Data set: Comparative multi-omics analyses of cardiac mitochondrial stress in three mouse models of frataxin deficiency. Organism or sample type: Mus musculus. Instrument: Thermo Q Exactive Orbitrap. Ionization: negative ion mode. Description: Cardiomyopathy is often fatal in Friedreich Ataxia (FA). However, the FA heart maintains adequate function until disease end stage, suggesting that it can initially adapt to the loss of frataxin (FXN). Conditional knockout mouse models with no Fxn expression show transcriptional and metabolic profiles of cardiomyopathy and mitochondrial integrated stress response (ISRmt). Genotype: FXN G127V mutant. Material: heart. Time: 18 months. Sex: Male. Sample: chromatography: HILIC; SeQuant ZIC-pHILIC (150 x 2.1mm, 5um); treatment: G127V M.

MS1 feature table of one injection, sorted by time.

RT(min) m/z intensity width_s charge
14.89 144.981 1.4e4 33 -
14.89 292.915 1.1e4 27 -
14.89 236.948 1.1e4 16 -
14.89 312.903 1.1e4 12 -
14.91 198.959 2.1e4 153 -
14.91 216.088 1.4e4 173 -
14.91 208.054 1.2e4 22 -
14.94 191.010 3.0e4 9 -
14.94 136.015 1.4e4 45 -
15.00 114.936 4.7e4 11 -
15.00 150.001 3.0e4 18 -
15.00 238.981 2.5e4 69 -
15.03 98.967 3.6e4 187 -
15.03 132.057 1.3e4 52 -
15.05 294.993 9.8e4 23 -
15.05 332.960 3.2e4 20 -
15.05 310.966 1.9e4 16 -
15.05 358.054 1.2e4 13 -
15.05 186.041 1.1e4 16 -
15.07 273.010 5.8e4 17 -
15.07 310.978 5.3e4 20 -
15.07 304.188 5.3e4 26 1
15.07 295.005 3.0e4 23 -
15.07 293.997 2.8e4 20 -
15.07 230.151 2.5e4 23 -
15.07 288.988 1.8e4 20 -
15.07 195.041 1.7e4 235 -
15.07 232.988 1.5e4 16 -
15.07 312.955 1.5e4 8 -
15.07 332.948 1.3e4 13 -
15.09 304.061 6.7e4 18 -
15.09 213.002 5.2e4 22 -
15.09 254.959 3.8e4 68 -
15.09 218.006 2.7e4 275 -
15.09 168.999 1.9e4 20 -
15.09 158.127 1.6e4 61 -
15.09 114.030 1.5e4 7 -
15.09 273.022 1.5e4 20 -
15.09 193.062 1.3e4 76 -
15.12 217.016 1.8e4 20 -
15.12 372.970 1.4e4 19 -
15.12 199.061 1.2e4 12 -
15.12 97.041 1.1e4 39 -
15.12 185.057 1.1e4 28 -
15.14 175.025 9.1e4 16 -
15.14 191.013 3.4e4 8 -
15.14 176.981 1.5e4 49 -
15.14 125.061 1.4e4 23 -
15.14 138.067 1.3e4 22 -
15.14 127.034 1.2e4 100 -
15.16 220.996 1.1e4 24 -
15.18 276.940 2.3e4 54 -
15.21 165.056 2.2e4 234 -
15.21 205.025 1.3e4 76 -
15.23 114.030 1.6e4 31 -
15.23 196.025 1.2e4 31 -
15.25 174.992 6.2e4 279 -
15.25 157.014 1.7e4 30 -
15.25 192.103 1.1e4 31 -
15.27 168.041 1.4e4 16 -
15.30 484.048 3.4e4 18 -
15.30 196.061 2.0e4 263 -
15.30 235.046 1.1e4 15 -
15.32 462.067 1.2e5 16 1
15.32 422.088 3.6e4 16 -
15.32 260.964 2.0e4 57 -
15.32 312.903 1.5e4 15 -
15.34 203.023 5.1e4 282 -
15.34 342.966 1.2e4 30 -
15.37 119.025 1.9e4 74 -
15.37 358.943 1.7e4 50 -
15.37 208.054 1.1e4 21 -
15.39 243.062 1.1e4 16 -
15.41 142.996 1.3e4 122 -
15.43 261.017 1.2e4 62 -
15.43 144.992 1.1e4 10 -
15.46 157.025 1.5e4 129 -
15.48 154.966 7.8e4 20 -
15.48 260.976 7.7e4 169 -
15.48 135.031 6.0e4 15 -
15.48 128.072 1.5e4 105 -
15.48 193.050 1.4e4 34 -
15.48 408.891 1.1e4 10 -
15.50 116.983 3.0e4 38 -
15.50 323.146 1.7e4 23 -
15.52 128.038 4.5e4 7 -
15.52 122.061 1.1e4 10 -
15.52 192.103 1.1e4 14 -
15.55 183.041 1.1e4 11 -
15.57 114.936 4.3e4 23 -
15.57 177.032 2.9e4 114 -
15.57 185.045 1.5e4 183 -
15.59 135.031 6.9e4 18 -
15.59 128.031 2.1e4 210 -
15.59 166.054 1.8e4 270 -
15.59 121.004 1.3e4 37 -
15.62 125.900 1.2e4 33 -
15.64 187.010 1.4e4 9 -
15.64 186.041 1.3e4 32 -
15.64 219.007 1.2e4 33 -
15.66 150.001 3.0e4 31 -
15.66 153.056 1.8e4 258 -
15.66 198.077 1.4e4 73 -
15.66 183.066 1.2e4 68 -
15.66 164.994 1.2e4 50 -
15.68 112.015 3.7e4 186 -
15.68 115.023 1.6e4 274 -
15.68 98.036 1.2e4 16 -
15.73 265.057 7.0e4 22 -
15.73 154.928 4.4e4 152 -
15.73 230.076 2.4e4 17 -
15.73 303.088 2.1e4 22 -
15.73 156.925 1.5e4 103 -
15.73 201.113 1.4e4 247 -
15.73 429.050 1.2e4 13 -
15.75 309.104 1.8e4 22 -
15.75 385.016 1.8e4 23 -
15.75 143.054 1.5e4 222 -
15.75 196.025 1.2e4 20 -
15.77 287.110 2.3e4 24 -
15.77 313.186 2.0e4 19 -
15.77 136.015 1.4e4 67 -
15.77 120.045 1.2e4 16 -
15.77 177.055 1.2e4 55 -
15.80 227.101 9.5e4 26 -
15.80 203.057 3.5e4 28 -
15.80 208.934 3.4e4 50 -
15.80 165.067 3.3e4 297 -
15.80 238.870 2.4e4 38 -
15.80 242.873 1.6e4 26 -
15.80 170.082 1.6e4 134 -
15.80 385.090 1.3e4 16 -
15.82 96.987 2.1e4 178 -
15.82 132.946 1.4e4 45 -
15.84 156.005 5.9e4 144 -
15.84 237.124 3.6e4 175 -
15.84 347.060 2.5e4 27 -
15.84 137.987 1.9e4 74 -
15.84 210.931 1.5e4 35 -
15.84 338.988 1.5e4 43 -
15.84 146.095 1.1e4 15 -
15.84 204.970 1.1e4 15 -
15.86 130.061 1.9e4 100 -
15.86 239.871 1.4e4 27 -
15.86 187.061 1.3e4 12 -
15.86 237.098 1.1e4 16 -
15.88 579.026 2.8e4 18 -
15.88 234.872 2.1e4 36 -
15.88 166.994 1.3e4 34 -
15.88 117.024 1.1e4 27 -
15.88 183.041 1.1e4 38 -
15.91 240.871 3.0e4 34 -
15.91 168.005 1.9e4 180 -
15.91 119.025 1.7e4 34 -
15.91 236.870 1.5e4 24 -
15.91 167.021 1.2e4 23 -
15.93 135.020 2.6e4 243 -
15.93 239.140 2.1e4 201 -
15.93 162.893 1.8e4 34 -
15.93 408.891 1.4e4 14 -
15.93 160.893 1.3e4 20 -
15.93 159.894 1.3e4 22 -
15.93 121.004 1.2e4 48 -
15.95 154.026 3.5e4 254 -
15.95 237.871 2.3e4 32 -
15.97 135.031 5.3e4 22 -
15.97 128.031 1.7e4 34 -
15.97 193.062 1.2e4 16 -
16.00 270.102 6.6e4 286 -
16.00 144.992 1.3e4 35 -
16.00 199.134 1.1e4 38 -
16.00 162.982 1.1e4 9 -
16.02 170.997 1.5e4 54 -
16.02 129.970 1.1e4 36 -
16.04 209.057 1.1e4 7 -
16.04 193.050 1.1e4 22 -
16.07 130.061 1.6e4 18 -
16.07 137.044 1.3e4 69 -
16.07 235.046 1.1e4 20 -
16.09 312.903 1.3e4 11 -
16.09 156.998 1.3e4 32 -
16.09 342.966 1.2e4 20 -
16.11 153.067 1.6e4 287 -
16.11 232.979 1.3e4 31 -
16.11 99.028 1.3e4 131 -
16.13 168.030 4.4e4 352 -
16.13 202.026 4.1e4 275 -
16.13 177.033 3.1e4 50 -
16.13 144.038 1.9e4 296 -
16.13 163.061 1.7e4 214 -
16.13 117.015 1.2e4 40 -
16.13 136.051 1.1e4 11 -
16.13 125.061 1.1e4 51 -
16.16 235.953 3.6e4 58 -
16.16 180.041 2.0e4 259 -
16.16 127.034 1.2e4 15 -
16.20 391.040 1.3e4 15 -
16.22 150.001 2.6e4 15 -
16.24 119.039 1.9e4 180 -
16.24 156.078 1.2e4 9 -
